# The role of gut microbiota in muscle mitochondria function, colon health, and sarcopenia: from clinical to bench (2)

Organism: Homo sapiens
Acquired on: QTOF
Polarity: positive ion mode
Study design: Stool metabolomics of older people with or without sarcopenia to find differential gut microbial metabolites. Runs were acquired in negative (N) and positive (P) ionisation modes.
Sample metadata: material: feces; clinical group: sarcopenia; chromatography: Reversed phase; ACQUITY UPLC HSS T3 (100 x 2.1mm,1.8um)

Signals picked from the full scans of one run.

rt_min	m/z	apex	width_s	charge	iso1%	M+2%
3.54	263.089	2.7e3	3	-	-	-
3.55	249.110	3.6e3	4	1	13	-
3.56	227.128	3.0e3	6	-	-	-
3.56	209.117	2.9e3	5	1	16	-
3.56	323.159	2.3e3	3	-	-	-
3.59	167.106	1.5e3	41	-	-	-
3.61	344.206	2.0e3	4	1	24	-
3.63	564.358	6.3e3	3	1	19	-
3.63	569.313	2.1e3	3	1	25	-
3.65	209.080	2.1e3	3	-	-	-
3.67	323.159	3.1e3	3	1	18	-
3.67	345.142	2.7e3	3	1	20	-
3.67	182.081	1.5e3	3	-	-	-
3.67	355.115	1.3e3	3	-	-	-
3.67	205.017	1.3e3	3	-	-	-
3.68	353.099	1.5e3	4	1	17	-
3.68	314.138	1.4e3	4	-	-	-
3.68	332.149	1.3e3	4	1	26	-
3.69	348.143	1.8e3	4	1	23	-
3.73	608.384	3.4e3	2	1	25	-
3.74	613.339	1.4e3	3	1	29	-
3.74	299.110	5.6e3	3	1	12	-
3.74	87.044	3.3e3	3	-	-	-
3.77	311.148	1.4e3	4	-	-	-
3.78	333.131	2.0e3	3	-	-	-
3.78	293.138	1.3e3	4	-	-	-
3.83	652.410	2.1e3	2	1	27	-
3.91	696.435	1.3e3	3	1	30	-
3.93	183.101	1.5e3	27	-	-	-
3.94	205.017	2.5e3	4	-	-	-
3.94	331.115	2.9e3	6	1	20	-
3.94	239.126	2.0e3	17	-	-	-
3.94	237.110	1.6e3	15	-	-	-
3.95	354.217	1.7e3	3	1	25	-
3.95	326.160	1.4e3	6	1	26	-
3.98	367.115	2.3e3	4	-	-	-
4.01	181.123	1.6e3	39	-	-	-
4.02	302.138	2.0e3	3	1	26	-
4.05	383.109	2.3e3	3	1	21	-
4.07	222.076	1.7e3	3	-	-	-
4.08	146.060	3.6e4	3	1	7	-
4.08	130.065	4.2e3	4	1	14	-
4.09	359.157	5.9e3	2	1	17	-
4.09	337.175	4.0e3	5	1	20	-
4.09	182.081	3.8e3	5	-	-	-
4.10	164.070	1.9e3	5	-	-	-
4.12	243.091	3.4e3	3	-	-	-
4.13	301.070	1.0e4	5	1	12	-
4.15	611.195	1.7e3	3	1	26	-
4.16	607.311	3.9e3	5	1	38	-
4.19	365.195	1.4e3	3	1	23	-
4.20	312.144	2.0e3	2	-	-	-
4.21	465.321	7.9e3	3	1	22	-
4.27	434.207	3.2e3	3	1	20	-
4.28	218.212	2.0e4	3	1	12	-
4.28	312.144	1.5e3	4	-	-	-
4.33	277.107	2.4e3	3	1	19	-
4.33	367.115	1.8e3	3	-	-	-
4.33	317.099	1.8e3	3	-	-	-
4.35	89.060	4.9e3	9	-	-	-
4.36	107.070	6.0e3	8	1	8	-
4.37	185.116	9.0e4	8	1	5	1
4.37	163.133	1.6e4	8	1	8	-
4.38	468.249	1.1e4	4	1	23	4
4.38	261.101	3.9e3	7	-	-	-
4.38	337.174	1.9e3	3	1	16	-
4.38	359.157	1.6e3	3	-	-	-
4.39	434.207	4.1e3	4	1	25	-
4.39	383.110	2.7e3	3	1	16	-
4.41	448.342	1.4e4	3	1	19	3
4.41	262.238	4.5e3	3	1	14	-
4.42	281.005	9.3e3	3	1	11	6
4.48	237.154	1.5e5	3	1	9	1
4.48	178.117	3.9e4	3	1	7	-
4.48	473.299	1.9e4	3	1	23	3
4.48	259.136	1.8e4	3	1	11	-
4.48	177.110	1.7e4	3	-	-	-
4.48	236.147	3.8e3	3	-	-	-
4.48	275.109	1.8e3	3	-	-	-
4.48	176.103	1.8e3	3	-	-	-
4.49	220.127	2.1e3	4	-	-	-
4.51	225.148	1.5e4	3	1	11	-
4.51	265.141	1.2e4	3	1	10	-
4.51	210.112	1.7e3	9	-	-	-
4.56	418.212	9.3e3	4	1	24	-
4.61	448.342	1.8e4	3	1	20	3
4.61	430.332	1.5e4	3	1	19	3
4.62	229.141	1.2e4	4	1	10	-
4.62	207.159	1.0e4	4	1	8	-
4.62	319.165	3.7e3	3	1	20	-
4.62	303.170	1.6e3	3	1	26	-
4.62	341.147	1.5e3	3	-	-	-
4.64	300.217	1.7e3	3	-	-	-
4.65	397.125	1.6e3	3	-	-	-
4.66	446.311	2.2e3	3	1	25	-
4.67	251.164	2.0e3	3	-	-	-
4.67	303.134	1.9e3	2	-	-	-
4.67	335.159	1.4e3	2	-	-	-
4.68	183.078	1.7e3	2	-	-	-
4.72	591.319	9.6e5	11	1	33	5
4.72	629.266	2.5e3	5	1	34	-
4.73	613.298	1.1e4	5	1	26	5
4.75	319.165	1.6e3	3	-	-	-
4.77	261.111	1.4e3	3	-	-	-
4.79	589.301	7.6e3	7	1	30	-
4.84	621.327	7.3e3	4	1	28	6
4.84	448.222	1.8e3	11	1	28	-
4.92	263.128	2.0e3	3	-	-	-
4.92	321.131	1.7e3	3	-	-	-
4.93	333.181	1.3e4	3	1	15	2
4.93	387.189	4.9e3	3	1	20	-
4.93	607.311	2.3e3	11	1	31	-
4.93	210.112	1.7e3	3	-	-	-
4.93	355.162	1.4e3	3	-	-	-
5.03	621.327	1.2e4	6	1	28	6
5.07	302.233	8.0e3	3	1	14	-
5.14	577.203	2.5e3	3	1	28	-
5.14	306.092	1.8e3	3	-	-	-
5.15	307.096	6.7e4	3	1	5	2
5.15	243.134	1.2e4	3	1	7	-
5.15	329.077	4.6e3	3	1	8	-
5.15	575.187	2.3e3	3	1	31	-
5.15	162.032	1.7e3	4	-	-	-
5.17	605.331	1.5e3	4	1	41	-
5.21	333.181	1.6e3	3	-	-	-
5.22	750.377	2.5e3	3	1	33	-
5.23	407.278	1.6e3	3	1	28	-
5.26	585.270	3.3e3	3	1	31	10
5.28	373.274	1.6e3	3	1	29	-
5.29	291.123	1.7e3	2	-	-	-
5.30	314.232	1.8e3	4	-	-	-
5.31	167.038	1.8e3	3	-	-	-
5.31	249.041	2.2e3	3	-	-	-
5.31	208.064	1.5e3	3	-	-	-
5.34	246.243	1.6e4	3	1	11	-
5.35	402.285	5.0e3	3	1	18	-
5.40	276.159	4.2e3	3	1	17	-
5.42	290.269	4.2e3	3	1	15	-
5.44	358.259	4.0e3	3	1	19	-
5.50	407.279	7.6e3	2	1	18	-
5.50	835.531	6.3e3	2	1	40	-
5.50	429.260	4.5e3	3	1	24	-
5.51	274.144	3.7e4	3	1	10	1
5.51	375.107	3.1e3	3	1	19	-
5.52	272.128	3.0e3	3	1	14	-
5.61	377.229	7.1e3	3	1	20	-
5.61	301.216	2.1e3	3	-	-	-
5.61	319.227	2.0e3	3	1	26	-
5.61	256.964	1.8e3	24	-	-	-
5.61	180.978	1.6e3	60	-	-	-
5.64	128.027	3.8e3	4	-	-	-
5.70	379.296	7.5e3	5	1	18	-
5.70	398.341	3.1e3	3	1	23	-
5.73	383.327	1.7e3	3	1	21	-
5.75	817.582	4.2e4	3	1	40	6
5.75	355.263	5.4e3	3	1	21	-
5.75	799.570	5.2e3	3	1	45	11
5.75	855.533	3.6e3	2	1	39	-
5.75	431.276	1.7e3	3	1	25	-
5.75	839.564	5.4e4	3	1	41	7
5.75	373.274	8.1e3	3	1	22	-
5.75	447.250	3.4e3	2	1	21	-
5.75	924.538	1.5e3	3	1	47	-
5.75	391.284	1.3e3	3	1	26	-
5.75	426.320	1.3e3	4	1	30	-
5.76	272.128	1.3e3	4	-	-	-
5.79	424.306	2.1e3	3	1	20	-
5.80	226.180	5.4e3	3	1	16	-
5.80	266.173	4.3e3	3	-	-	-
5.80	244.191	3.0e3	3	1	18	-
5.81	185.115	3.7e3	24	1	8	-
5.82	407.279	2.3e3	4	-	-	-
5.82	429.261	1.9e3	5	1	35	-
5.86	303.086	1.8e3	3	-	-	-
5.88	353.230	1.9e3	3	1	24	-
5.91	331.165	1.4e3	3	1	37	-
5.95	101.950	1.4e3	66	-	-	-
5.96	256.964	1.8e3	27	-	-	-
5.99	325.199	1.4e3	4	-	-	-
6.02	416.352	2.0e3	3	1	34	-
6.06	274.144	3.7e3	3	1	21	-
6.08	359.112	2.1e3	3	1	18	-
6.12	301.155	6.8e3	3	1	17	-
6.15	263.128	1.5e3	3	-	-	-
6.15	333.181	5.1e3	3	1	17	-
6.16	300.159	1.8e3	3	-	-	-
6.18	591.317	9.9e3	5	1	25	5
6.22	243.099	2.3e3	5	-	-	-
6.23	227.126	1.4e5	5	1	6	1
6.23	87.044	6.3e4	5	1	3	-
6.23	205.143	1.8e4	5	1	8	-
6.23	303.111	2.0e3	4	1	15	-
6.26	250.112	1.6e3	3	-	-	-
6.26	323.183	1.5e3	4	-	-	-
6.27	288.160	1.6e3	5	1	19	-
6.29	274.275	1.3e5	3	1	10	1
6.31	813.550	2.9e4	2	1	40	7
6.31	830.575	8.3e3	3	1	41	11
6.31	424.306	6.1e3	3	1	21	-
6.32	353.247	2.0e3	4	1	32	-
6.33	389.268	2.4e3	5	1	19	-
6.34	835.532	1.5e4	4	1	40	8
6.35	407.279	9.9e3	3	1	19	-
6.35	429.261	3.7e3	3	1	21	-
6.35	230.248	1.4e3	5	-	-	-
6.37	318.301	6.0e4	3	1	13	1
6.40	309.204	1.8e3	4	-	-	-
6.43	362.326	6.6e3	4	1	17	-
6.44	589.301	8.2e3	7	1	25	-
6.49	418.213	2.7e4	4	1	20	4
6.63	228.196	1.3e4	7	1	11	-
6.63	448.223	6.2e3	4	1	24	-
6.64	250.178	7.5e3	7	1	11	-
6.64	410.290	1.4e3	4	1	28	-
6.80	316.285	1.9e3	3	-	-	-
6.83	359.219	6.4e3	2	1	17	-
6.83	301.216	4.5e3	3	1	21	-
6.83	319.227	3.7e3	3	1	19	-
6.84	185.115	3.2e3	31	-	-	-
6.85	292.235	3.1e4	2	1	15	-
6.88	424.306	6.1e3	3	1	22	-
6.88	837.546	1.8e3	3	1	49	-
6.88	815.564	1.3e3	4	1	57	-
6.89	817.583	2.2e5	3	1	45	8
6.89	839.564	4.9e4	3	1	41	7
6.89	426.321	1.7e4	4	1	20	3
6.89	834.608	1.4e4	3	1	40	9
6.89	373.274	8.2e3	3	1	20	-
6.89	855.534	6.4e3	2	1	36	11
6.89	924.539	1.9e3	3	1	47	-
6.89	799.569	1.9e3	3	1	51	-
6.89	897.519	1.7e3	3	1	43	41
6.90	355.263	5.1e3	4	1	28	-
6.98	227.126	6.8e3	9	-	-	-
7.06	1051.426	4.3e3	2	1	48	13
7.06	553.182	1.6e3	3	-	-	-
7.08	357.279	2.7e3	3	-	-	-
7.08	472.220	1.9e3	3	1	27	-
7.09	448.223	8.1e3	4	1	22	-
7.09	418.212	3.8e3	4	1	25	-
7.10	358.295	7.2e3	3	1	19	-
7.16	591.318	1.0e5	6	1	24	17
7.16	615.314	5.1e3	3	1	30	6
7.23	302.306	6.8e4	3	1	11	1
7.23	413.266	1.7e3	4	1	34	-
7.23	391.284	1.6e3	4	-	-	-
7.24	621.327	1.5e3	3	1	33	-
7.28	346.332	1.3e4	3	1	15	-
7.33	180.978	1.7e3	62	-	-	-
7.35	415.211	9.2e3	3	1	18	-
7.35	437.193	2.8e3	3	1	21	-
7.37	361.235	4.3e3	3	1	19	-
7.37	321.242	2.5e3	3	1	19	-
7.37	303.232	1.5e3	3	-	-	-
7.42	286.144	1.2e4	3	1	17	-
7.50	581.238	1.8e3	4	1	45	-
7.50	286.274	1.3e3	7	-	-	-
7.51	803.542	3.8e3	2	1	37	16
7.51	391.284	2.2e3	3	1	26	-
7.51	373.274	1.4e3	3	-	-	-
7.55	300.290	2.8e3	4	1	21	-
7.57	414.215	3.4e3	4	-	-	-
7.57	393.287	2.4e5	4	1	15	1
7.57	376.260	9.5e4	4	1	15	1
7.57	398.242	7.0e4	4	1	14	1
7.57	773.493	4.5e4	3	1	34	5
7.57	751.510	8.7e3	3	1	33	6
7.57	768.536	2.9e3	3	1	48	-
7.58	421.317	1.4e3	4	1	32	-
7.65	803.543	4.4e4	2	1	38	6
7.65	391.284	2.9e4	3	1	18	-
7.65	413.266	1.1e4	3	1	19	3
7.65	798.586	5.2e3	2	1	40	-
7.65	373.274	4.1e3	3	1	21	-
7.65	888.519	2.9e3	2	1	38	-
7.65	355.263	1.8e3	3	1	30	-
7.72	415.212	1.1e5	3	1	16	2
7.72	432.239	6.7e4	3	1	15	2
7.72	437.194	3.2e4	4	1	15	2
7.72	453.167	1.2e4	3	1	21	6
7.72	119.085	6.1e3	4	1	9	-
7.72	851.395	2.9e3	2	1	43	-
7.73	281.138	2.4e3	4	1	16	-
7.73	460.269	1.9e3	4	1	28	-
7.73	135.080	1.9e3	4	-	-	-
7.91	185.115	3.0e3	28	-	-	-
7.91	304.300	1.4e3	5	-	-	-
7.93	209.154	1.6e3	4	-	-	-
7.96	415.212	7.6e3	3	1	20	-
7.96	437.193	5.4e3	3	1	22	-
7.99	440.277	2.6e3	3	1	20	-
8.07	398.326	1.6e3	7	1	26	-
8.09	415.211	7.0e3	3	1	19	-
8.10	437.193	3.5e3	3	1	26	-
8.11	357.279	2.2e4	2	1	19	2
8.12	785.590	2.5e3	3	1	52	-
8.12	807.572	1.5e3	2	1	45	-
8.16	440.277	6.6e3	3	1	16	-
8.16	462.259	1.8e3	4	-	-	-
8.20	330.337	2.6e4	4	1	16	2
8.23	374.363	8.9e3	4	1	19	-
8.30	785.593	9.5e4	3	1	40	6
8.30	807.575	5.8e4	3	1	37	6
8.30	357.279	1.4e4	3	1	18	-
8.30	892.550	3.6e3	3	1	45	11
8.30	865.530	2.8e3	3	1	40	42
8.30	415.282	2.4e3	3	1	25	-
8.30	500.259	2.2e3	3	1	26	-
8.30	431.255	1.5e3	3	1	28	-
8.34	408.311	3.1e3	3	1	20	-
8.34	413.266	2.8e3	3	1	21	-
8.34	852.623	1.3e3	3	1	79	-
8.36	460.333	2.4e3	3	1	49	-
8.36	476.305	1.4e3	3	1	44	-
8.36	420.341	1.0e4	4	1	32	7
8.36	875.694	5.2e3	2	1	88	31
8.36	438.352	4.9e3	4	1	42	10
8.36	419.334	3.9e3	4	-	-	-
8.36	897.675	1.5e3	2	1	85	37
8.36	424.342	1.4e3	6	1	27	-
8.39	297.242	1.9e3	62	1	24	-
8.45	180.978	1.5e3	18	-	-	-
8.48	356.352	1.4e3	6	1	29	-
8.50	392.254	1.9e3	3	1	24	-
8.64	223.170	2.3e4	3	1	12	-
8.64	319.224	1.7e3	22	-	-	-
8.69	454.293	1.1e4	4	1	16	-
8.69	476.274	3.3e3	4	1	21	-
8.74	400.342	6.2e3	6	1	18	-
8.77	496.341	6.6e4	3	1	15	2
8.77	518.322	1.5e4	3	1	15	-
8.89	303.232	1.4e4	3	1	17	-
8.89	343.224	7.4e3	3	1	13	-
8.99	426.358	4.9e3	7	1	22	-
9.08	618.427	1.7e3	3	1	42	-
9.28	227.126	5.3e3	107	-	-	-
9.29	185.115	3.1e3	131	-	-	-
9.34	453.318	2.5e3	3	1	17	-
9.36	510.355	2.9e3	4	1	25	-
9.41	816.596	4.4e3	2	1	49	11
9.41	821.551	1.7e3	3	1	36	-
9.44	353.269	4.1e4	3	1	15	2
9.44	335.258	1.6e4	3	1	16	-
9.44	317.247	2.6e3	4	1	17	-
9.45	375.251	4.3e4	3	1	14	1
9.45	391.224	2.6e3	3	1	19	-
9.75	428.373	2.1e3	9	1	28	-
9.83	429.319	3.1e3	4	1	27	-
9.84	345.237	2.1e3	4	1	15	-
9.84	283.263	1.6e3	4	1	21	-
9.93	324.290	1.4e4	3	1	17	-
9.95	590.309	7.7e3	3	1	33	8
9.98	524.371	3.8e3	5	1	28	-
10.06	600.467	1.6e3	6	1	27	-
10.09	556.441	1.7e3	7	1	35	-
10.10	590.310	2.2e4	5	1	29	6
10.10	455.335	7.2e3	6	1	21	5
10.12	512.415	2.3e3	6	1	27	-
10.13	468.389	2.4e3	7	-	-	-
10.14	658.473	1.5e3	3	1	38	-
10.16	614.446	1.5e3	4	1	44	-
10.17	429.319	1.7e3	6	1	21	-
10.19	424.363	2.0e3	7	1	27	-
10.20	441.372	1.7e3	4	1	31	-
10.22	618.426	2.6e3	3	1	38	-
10.26	590.309	6.8e3	4	-	-	-
10.34	280.263	1.7e3	3	1	22	-
10.35	441.297	2.3e3	3	1	23	-
10.39	300.290	1.6e3	4	1	23	-
10.46	618.427	1.7e3	3	-	-	-
10.47	550.256	1.5e3	3	1	52	-
10.57	658.509	1.7e3	9	-	-	-
10.60	367.282	1.6e3	4	1	23	-
10.64	614.483	2.7e3	9	1	34	-
10.65	618.427	2.5e3	3	1	58	13
10.66	326.305	1.1e4	3	1	18	-
10.69	570.457	4.0e3	9	1	27	-
10.70	816.596	2.2e3	3	1	44	-
10.71	526.431	5.4e3	8	1	23	-
10.73	538.387	1.2e4	10	-	-	-
10.73	487.360	2.1e3	8	1	26	-
10.73	560.368	1.4e3	11	1	25	-
10.74	482.405	5.8e3	8	1	24	-
10.76	438.379	4.9e3	8	1	24	-
10.76	443.334	3.3e3	8	1	21	-
10.76	399.308	1.6e3	9	1	28	-
10.76	394.353	2.6e3	10	-	-	-
10.76	539.389	2.5e3	11	-	-	-
10.77	367.284	7.3e3	3	1	21	-
10.77	349.274	2.6e3	4	1	24	-
10.78	389.266	3.0e3	3	1	23	-
10.83	256.263	1.8e3	3	-	-	-
10.88	600.417	2.8e4	3	1	30	6
10.89	599.409	3.1e3	3	-	-	-
11.03	600.417	1.2e4	3	1	30	6
11.04	282.279	1.0e4	3	1	15	-
11.16	563.265	6.2e3	3	1	35	6
11.16	540.446	2.3e3	10	-	-	-
11.19	496.420	2.4e3	11	-	-	-
11.20	457.350	1.4e3	11	-	-	-
